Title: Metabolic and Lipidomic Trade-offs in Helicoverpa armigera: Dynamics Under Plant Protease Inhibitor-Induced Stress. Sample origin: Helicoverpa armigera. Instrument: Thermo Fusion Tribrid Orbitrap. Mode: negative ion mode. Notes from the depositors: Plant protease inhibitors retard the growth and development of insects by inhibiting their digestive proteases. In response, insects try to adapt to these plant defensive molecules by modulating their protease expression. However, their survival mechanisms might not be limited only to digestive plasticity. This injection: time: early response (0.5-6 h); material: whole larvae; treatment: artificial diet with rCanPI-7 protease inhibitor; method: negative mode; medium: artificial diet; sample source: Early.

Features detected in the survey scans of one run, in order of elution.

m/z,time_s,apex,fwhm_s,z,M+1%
407.258,167,1.4e4,14,-,-
381.302,167,1.4e4,36,-,-
679.242,167,1.4e4,23,-,-
992.609,167,1.1e4,12,1,73
738.200,167,1.1e4,18,-,-
878.187,167,1.0e4,18,-,-
383.317,167,1.0e4,30,-,-
551.300,168,5.6e4,12,1,28
748.229,168,5.6e4,20,1,28
553.271,168,4.3e4,20,1,26
742.212,168,3.1e4,20,1,28
602.225,168,2.6e4,20,-,-
611.326,168,2.3e4,28,-,-
810.200,168,2.2e4,21,1,31
830.265,168,2.0e4,18,-,-
904.269,168,1.9e4,16,1,45
407.188,168,1.9e4,21,-,-
578.318,168,1.8e4,12,1,37
696.216,168,1.8e4,16,-,-
566.315,168,1.5e4,16,1,35
621.258,168,1.2e4,25,-,-
404.258,168,1.1e4,16,-,-
784.268,168,1.1e4,21,-,-
946.174,168,9.9e3,25,-,-
605.355,168,9.7e3,7,-,-
400.909,168,9.4e3,27,-,-
604.222,168,9.3e3,27,-,-
768.294,170,7.3e4,21,1,32
581.315,170,6.3e4,27,-,-
629.316,170,4.3e4,12,1,32
590.347,170,4.2e4,21,-,-
836.282,170,3.5e4,20,1,36
816.217,170,3.4e4,18,1,34
520.304,170,3.3e4,16,1,31
611.255,170,2.9e4,27,-,-
884.204,170,2.2e4,14,1,28
758.265,170,1.3e4,18,-,-
733.281,170,1.1e4,18,-,-
972.256,170,1.0e4,12,-,-
747.230,170,9.6e3,18,-,-
675.306,170,9.2e3,9,-,-
440.151,172,5.3e4,16,1,17
424.156,172,4.0e4,20,1,30
395.153,172,3.3e4,16,-,-
396.162,172,1.9e4,20,-,-
374.328,172,1.7e4,16,1,30
812.561,172,1.4e4,14,1,55
763.281,172,1.3e4,23,-,-
507.315,172,1.1e4,28,-,-
952.192,172,1.0e4,16,-,-
697.303,172,9.5e3,11,-,-
475.176,172,9.2e3,21,-,-
362.247,174,4.0e4,18,1,22
502.295,174,1.8e4,20,-,-
434.253,174,1.2e4,16,-,-
623.345,174,9.3e3,28,-,-
381.232,175,2.5e4,18,1,18
735.268,175,9.5e3,14,-,-
971.611,177,5.2e4,14,1,56
1059.664,177,4.0e4,12,1,58
540.356,177,4.0e4,12,-,-
540.363,177,1.7e4,16,-,-
1195.639,177,1.3e4,12,-,-
802.252,177,1.2e4,16,1,39
754.249,177,1.2e4,14,-,-
1175.574,177,1.1e4,14,-,-
530.302,179,7.5e4,14,1,27
480.310,179,7.1e4,14,1,23
1035.664,179,6.2e4,12,1,62
670.289,179,4.3e4,14,1,31
598.290,179,4.0e4,16,1,33
1103.651,179,3.4e4,12,1,52
666.277,179,3.4e4,18,1,26
806.264,179,2.8e4,18,1,38
1039.599,179,2.3e4,14,1,52
624.293,179,2.2e4,14,-,-
902.625,179,1.9e4,18,1,43
1107.586,179,1.9e4,12,1,57
1171.638,179,1.9e4,11,1,58
541.308,179,1.8e4,11,-,-
1127.651,179,1.6e4,12,1,58
578.346,179,1.6e4,14,1,48
592.304,179,1.5e4,12,-,-
654.311,179,1.4e4,14,-,-
728.278,179,1.1e4,14,-,-
686.261,179,1.0e4,14,-,-
722.299,179,9.6e3,14,-,-
812.281,181,6.7e4,16,1,32
738.277,181,4.1e4,16,1,32
692.280,181,2.1e4,14,1,29
874.252,181,2.0e4,16,1,36
948.256,181,1.9e4,18,1,33
942.238,181,1.5e4,18,1,57
760.267,181,1.3e4,18,-,-
734.265,183,2.3e4,16,-,-
947.612,183,1.1e4,14,1,45
1016.244,183,1.0e4,14,-,-
828.255,183,1.0e4,16,-,-
880.268,184,3.4e4,18,-,-
360.715,184,2.4e4,30,-,-
362.714,184,2.0e4,35,-,-
409.236,184,2.0e4,35,-,-
874.546,184,1.9e4,42,1,60
402.268,184,1.1e4,12,-,-
1010.226,184,9.8e3,14,-,-
878.624,186,2.9e4,11,1,43
362.941,186,1.4e4,27,-,-
306.919,186,1.3e4,14,-,-
384.935,188,5.8e4,27,-,-
520.910,188,3.9e4,12,-,-
394.891,188,2.3e4,28,-,-
383.277,188,2.3e4,15,-,-
588.898,188,1.9e4,14,-,-
409.227,188,1.9e4,12,-,-
946.612,188,1.6e4,11,-,-
503.240,188,1.5e4,12,-,-
328.098,188,1.5e4,11,-,-
299.095,188,1.5e4,11,-,-
260.874,188,1.4e4,28,-,-
603.228,188,1.3e4,9,-,-
425.258,188,1.3e4,18,-,-
1014.599,188,1.3e4,9,1,52
374.907,188,1.2e4,14,-,-
462.879,188,1.2e4,25,-,-
650.868,188,1.2e4,25,-,-
528.214,188,1.1e4,9,-,-
436.877,188,1.1e4,9,-,-
535.241,188,1.1e4,11,-,-
440.889,188,1.0e4,25,-,-
587.254,190,8.2e4,9,1,35
316.948,190,8.0e4,27,-,-
378.919,190,5.3e4,28,-,-
452.923,190,5.2e4,27,-,-
444.333,190,5.1e4,11,1,26
655.242,190,4.7e4,9,1,42
248.960,190,4.6e4,27,-,-
446.906,190,4.1e4,27,-,-
310.931,190,3.9e4,27,-,-
514.893,190,3.2e4,14,-,-
255.233,190,2.6e4,17,-,-
619.422,190,2.6e4,28,-,-
441.250,190,2.6e4,9,-,-
513.250,190,2.4e4,9,-,-
581.237,190,2.4e4,12,1,24
723.229,190,2.3e4,9,1,46
649.225,190,2.1e4,9,-,-
582.881,190,2.1e4,16,-,-
509.237,190,2.1e4,9,-,-
242.944,190,2.1e4,32,-,-
419.268,190,2.1e4,12,-,-
717.212,190,1.8e4,9,-,-
468.269,190,1.7e4,9,-,-
442.894,190,1.6e4,9,-,-
767.591,190,1.5e4,12,1,46
577.225,190,1.5e4,9,-,-
785.200,190,1.4e4,9,-,-
860.578,190,1.4e4,9,1,51
326.903,190,1.2e4,12,-,-
645.213,190,1.2e4,9,-,-
323.259,190,1.1e4,17,-,-
468.897,190,1.1e4,25,-,-
853.187,190,1.0e4,7,-,-
530.866,190,9.4e3,27,-,-
859.204,190,9.2e3,9,-,-
623.454,191,5.1e4,67,1,36
625.470,191,4.0e4,60,-,-
387.230,191,3.8e4,9,1,28
347.172,191,3.4e4,12,-,-
445.260,191,3.4e4,13,1,25
383.307,191,2.5e4,12,-,-
890.541,191,1.9e4,32,1,52
764.293,193,4.5e4,42,-,-
397.260,193,3.3e4,12,1,23
906.284,193,3.0e4,7,-,-
972.628,193,2.4e4,8,-,-
488.294,193,2.4e4,17,-,-
718.296,193,2.1e4,40,1,24
786.284,193,1.7e4,44,-,-
1040.616,193,1.7e4,8,-,-
449.268,193,1.6e4,16,-,-
772.316,193,1.4e4,8,-,-
693.297,193,1.4e4,10,-,-
854.271,193,1.3e4,9,-,-
538.316,193,1.1e4,19,-,-
686.308,193,1.1e4,10,-,-
833.283,193,1.1e4,51,-,-
495.319,193,1.0e4,16,-,-
1065.616,193,9.5e3,10,-,-
904.641,197,6.4e4,16,1,52
624.306,197,4.8e4,42,1,41
566.311,197,4.3e4,14,-,-
1157.689,197,3.2e4,14,-,-
566.302,197,2.7e4,19,-,-
997.629,197,2.2e4,14,-,-
704.328,197,2.1e4,40,-,-
680.326,197,2.0e4,19,-,-
1129.667,197,2.0e4,19,1,67
1041.615,197,2.0e4,16,1,54
712.277,197,1.4e4,19,-,-
637.344,197,1.3e4,16,-,-
